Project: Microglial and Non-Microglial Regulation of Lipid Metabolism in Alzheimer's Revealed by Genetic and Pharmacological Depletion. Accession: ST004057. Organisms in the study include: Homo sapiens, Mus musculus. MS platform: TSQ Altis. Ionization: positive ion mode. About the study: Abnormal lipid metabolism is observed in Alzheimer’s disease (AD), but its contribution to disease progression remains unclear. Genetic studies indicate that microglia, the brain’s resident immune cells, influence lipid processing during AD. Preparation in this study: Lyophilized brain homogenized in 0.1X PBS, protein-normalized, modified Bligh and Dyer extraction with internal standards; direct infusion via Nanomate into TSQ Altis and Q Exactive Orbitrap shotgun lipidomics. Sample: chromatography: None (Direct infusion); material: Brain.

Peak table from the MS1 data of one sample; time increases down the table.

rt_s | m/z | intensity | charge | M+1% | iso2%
331 | 997.5 | 2.7e5 | - | - | -
331 | 603.0 | 2.7e5 | - | - | -
331 | 714.5 | 2.5e5 | - | - | -
331 | 664.5 | 2.4e5 | - | - | -
331 | 762.1 | 2.3e5 | - | - | -
331 | 892.0 | 2.3e5 | - | - | -
331 | 749.8 | 1.9e5 | - | - | -
331 | 973.0 | 1.1e5 | - | - | -
332 | 705.1 | 2.7e5 | - | - | -
332 | 847.3 | 2.6e5 | - | - | -
332 | 662.6 | 2.4e5 | - | - | -
332 | 891.4 | 2.4e5 | - | - | -
332 | 759.0 | 2.4e5 | - | - | -
332 | 698.9 | 2.2e5 | - | - | -
332 | 981.2 | 2.1e5 | - | - | -
332 | 900.1 | 2.1e5 | - | - | -
332 | 900.9 | 1.9e5 | - | - | -
332 | 617.8 | 1.6e5 | - | - | -
333 | 625.6 | 2.6e5 | - | - | -
333 | 646.0 | 2.6e5 | - | - | -
333 | 747.9 | 2.4e5 | - | - | -
333 | 640.7 | 2.2e5 | - | - | -
333 | 613.8 | 2.0e5 | - | - | -
333 | 650.6 | 2.0e5 | - | - | -
333 | 642.0 | 1.7e5 | - | - | -
334 | 940.7 | 2.6e5 | - | - | -
334 | 674.4 | 2.4e5 | - | - | -
334 | 926.6 | 2.2e5 | - | - | -
334 | 734.8 | 2.0e5 | - | - | -
334 | 716.2 | 1.9e5 | - | - | -
334 | 979.1 | 1.6e5 | - | - | -
334 | 704.0 | 1.2e5 | - | - | -
335 | 995.2 | 2.2e5 | - | - | -
335 | 909.0 | 2.0e5 | - | - | -
335 | 759.9 | 1.9e5 | - | - | -
335 | 845.7 | 1.9e5 | - | - | -
335 | 927.9 | 1.8e5 | - | - | -
335 | 867.8 | 1.7e5 | - | - | -
335 | 974.1 | 1.7e5 | - | - | -
335 | 894.0 | 1.5e5 | - | - | -
335 | 919.0 | 1.4e5 | - | - | -
335 | 967.5 | 2.6e5 | - | - | -
335 | 676.1 | 2.1e5 | - | - | -
335 | 995.6 | 2.0e5 | - | - | -
335 | 954.2 | 1.8e5 | 1 | 83 | -
335 | 955.9 | 1.8e5 | - | - | -
335 | 949.9 | 1.5e5 | 1 | 90 | -
335 | 987.0 | 1.3e5 | - | - | -
336 | 667.9 | 2.3e5 | - | - | -
336 | 728.9 | 2.1e5 | - | - | -
336 | 716.9 | 2.1e5 | - | - | -
336 | 635.0 | 1.8e5 | - | - | -
337 | 854.0 | 2.7e5 | - | - | -
337 | 941.3 | 2.6e5 | - | - | -
337 | 669.8 | 2.6e5 | - | - | -
337 | 773.7 | 2.6e5 | - | - | -
337 | 898.4 | 2.5e5 | - | - | -
337 | 727.6 | 2.5e5 | - | - | -
337 | 935.3 | 2.4e5 | - | - | -
337 | 647.8 | 2.3e5 | - | - | -
337 | 709.2 | 2.2e5 | - | - | -
337 | 672.9 | 2.1e5 | - | - | -
337 | 858.9 | 1.9e5 | - | - | -
337 | 685.2 | 1.8e5 | - | - | -
337 | 677.7 | 1.7e5 | - | - | -
338 | 881.8 | 2.4e5 | - | - | -
338 | 990.2 | 2.2e5 | - | - | -
338 | 986.5 | 2.2e5 | - | - | -
338 | 671.8 | 2.2e5 | - | - | -
338 | 919.7 | 1.9e5 | - | - | -
338 | 717.7 | 1.8e5 | - | - | -
338 | 616.2 | 1.7e5 | - | - | -
338 | 862.9 | 1.6e5 | - | - | -
339 | 730.6 | 2.4e5 | - | - | -
339 | 829.4 | 2.3e5 | - | - | -
339 | 942.9 | 1.6e5 | - | - | -
339 | 750.8 | 2.7e5 | - | - | -
339 | 699.5 | 2.2e5 | - | - | -
339 | 622.1 | 1.9e5 | - | - | -
340 | 869.4 | 2.5e5 | - | - | -
340 | 998.7 | 2.5e5 | 1 | 76 | -
340 | 707.8 | 2.3e5 | - | - | -
340 | 969.4 | 2.0e5 | - | - | -
340 | 950.5 | 2.0e5 | - | - | -
340 | 702.0 | 9.6e4 | - | - | -
341 | 659.5 | 2.5e5 | - | - | -
341 | 958.6 | 2.4e5 | - | - | -
341 | 688.0 | 2.3e5 | - | - | -
341 | 998.0 | 2.0e5 | - | - | -
341 | 988.1 | 1.5e5 | - | - | -
342 | 865.0 | 1.9e5 | - | - | -
342 | 624.5 | 1.9e5 | - | - | -
342 | 650.6 | 1.7e5 | - | - | -
343 | 617.4 | 2.7e5 | - | - | -
343 | 630.3 | 2.5e5 | - | - | -
343 | 660.7 | 2.3e5 | - | - | -
343 | 621.7 | 2.1e5 | - | - | -
343 | 686.7 | 2.7e5 | - | - | -
343 | 657.0 | 2.5e5 | - | - | -
343 | 640.7 | 2.3e5 | - | - | -
343 | 623.6 | 2.3e5 | - | - | -
343 | 689.9 | 2.0e5 | - | - | -
343 | 663.1 | 2.0e5 | - | - | -
343 | 822.9 | 2.0e5 | - | - | -
343 | 926.7 | 1.7e5 | - | - | -
343 | 714.0 | 1.4e5 | - | - | -
344 | 663.8 | 2.2e5 | - | - | -
344 | 904.9 | 2.0e5 | - | - | -
344 | 922.7 | 1.9e5 | - | - | -
344 | 953.7 | 1.7e5 | - | - | -
345 | 602.5 | 2.5e5 | - | - | -
345 | 631.6 | 2.4e5 | - | - | -
345 | 628.4 | 2.1e5 | - | - | -
345 | 958.0 | 1.9e5 | - | - | -
345 | 913.0 | 1.8e5 | - | - | -
345 | 960.7 | 1.8e5 | - | - | -
345 | 940.2 | 1.7e5 | - | - | -
345 | 970.8 | 1.6e5 | - | - | -
345 | 658.7 | 1.5e5 | - | - | -
345 | 965.0 | 1.0e5 | - | - | -
346 | 664.5 | 2.4e5 | - | - | -
346 | 827.8 | 2.2e5 | - | - | -
346 | 714.7 | 1.8e5 | - | - | -
346 | 993.6 | 1.8e5 | 1 | 92 | -
346 | 659.4 | 1.8e5 | - | - | -
346 | 726.8 | 1.7e5 | - | - | -
347 | 878.4 | 2.6e5 | - | - | -
347 | 748.8 | 2.5e5 | - | - | -
347 | 654.0 | 2.1e5 | - | - | -
347 | 871.8 | 2.0e5 | - | - | -
347 | 717.3 | 1.9e5 | - | - | -
347 | 998.4 | 1.9e5 | - | - | -
347 | 831.0 | 1.4e5 | - | - | -
347 | 702.3 | 2.2e5 | - | - | -
347 | 731.8 | 2.2e5 | - | - | -
347 | 633.3 | 2.2e5 | - | - | -
347 | 971.6 | 2.1e5 | - | - | -
347 | 915.9 | 2.0e5 | - | - | -
347 | 690.4 | 2.0e5 | - | - | -
347 | 617.7 | 1.9e5 | - | - | -
347 | 987.8 | 1.9e5 | - | - | -
348 | 881.6 | 2.5e5 | - | - | -
348 | 603.0 | 2.0e5 | - | - | -
348 | 964.5 | 1.7e5 | - | - | -
348 | 951.9 | 1.5e5 | - | - | -
348 | 984.9 | 1.4e5 | - | - | -
349 | 659.9 | 2.3e5 | - | - | -
349 | 925.4 | 2.0e5 | - | - | -
349 | 975.2 | 1.5e5 | 1 | 98 | -
350 | 667.5 | 2.7e5 | - | - | -
350 | 617.1 | 2.5e5 | - | - | -
350 | 907.4 | 2.1e5 | - | - | -
350 | 873.8 | 2.1e5 | - | - | -
350 | 634.6 | 1.8e5 | - | - | -
350 | 919.9 | 1.3e5 | - | - | -
351 | 988.2 | 2.3e5 | - | - | -
351 | 957.4 | 2.1e5 | - | - | -
351 | 908.8 | 2.1e5 | - | - | -
351 | 886.2 | 2.0e5 | - | - | -
351 | 923.9 | 2.0e5 | - | - | -
351 | 703.9 | 1.7e5 | - | - | -
351 | 785.9 | 1.3e5 | - | - | -
352 | 882.5 | 2.7e5 | - | - | -
352 | 948.7 | 2.5e5 | - | - | -
352 | 661.2 | 2.5e5 | - | - | -
352 | 966.3 | 2.4e5 | - | - | -
352 | 937.6 | 2.3e5 | - | - | -
352 | 656.2 | 2.2e5 | - | - | -
352 | 699.0 | 2.2e5 | - | - | -
352 | 864.0 | 1.8e5 | - | - | -
352 | 934.8 | 1.8e5 | - | - | -
352 | 870.0 | 1.5e5 | - | - | -
352 | 747.6 | 2.5e5 | - | - | -
352 | 987.6 | 2.4e5 | - | - | -
352 | 982.4 | 2.4e5 | - | - | -
352 | 666.5 | 2.4e5 | - | - | -
352 | 612.3 | 2.3e5 | - | - | -
352 | 857.1 | 2.2e5 | - | - | -
352 | 613.9 | 1.8e5 | - | - | -
352 | 941.1 | 1.7e5 | - | - | -
352 | 964.9 | 1.4e5 | - | - | -
353 | 642.2 | 2.2e5 | - | - | -
353 | 919.5 | 2.1e5 | - | - | -
353 | 622.5 | 1.9e5 | - | - | -
353 | 646.5 | 1.9e5 | - | - | -
353 | 994.3 | 1.7e5 | - | - | -
354 | 939.5 | 2.3e5 | - | - | -
354 | 890.7 | 2.2e5 | - | - | -
354 | 600.8 | 1.9e5 | - | - | -
354 | 727.9 | 1.9e5 | - | - | -
354 | 686.1 | 1.6e5 | - | - | -
355 | 630.7 | 2.3e5 | - | - | -
355 | 659.5 | 2.1e5 | - | - | -
355 | 902.2 | 1.8e5 | - | - | -
355 | 856.8 | 1.8e5 | - | - | -
356 | 632.5 | 2.1e5 | - | - | -
356 | 881.1 | 1.9e5 | - | - | -
356 | 920.1 | 1.9e5 | - | - | -
356 | 907.6 | 1.9e5 | - | - | -
356 | 876.0 | 1.5e5 | - | - | -
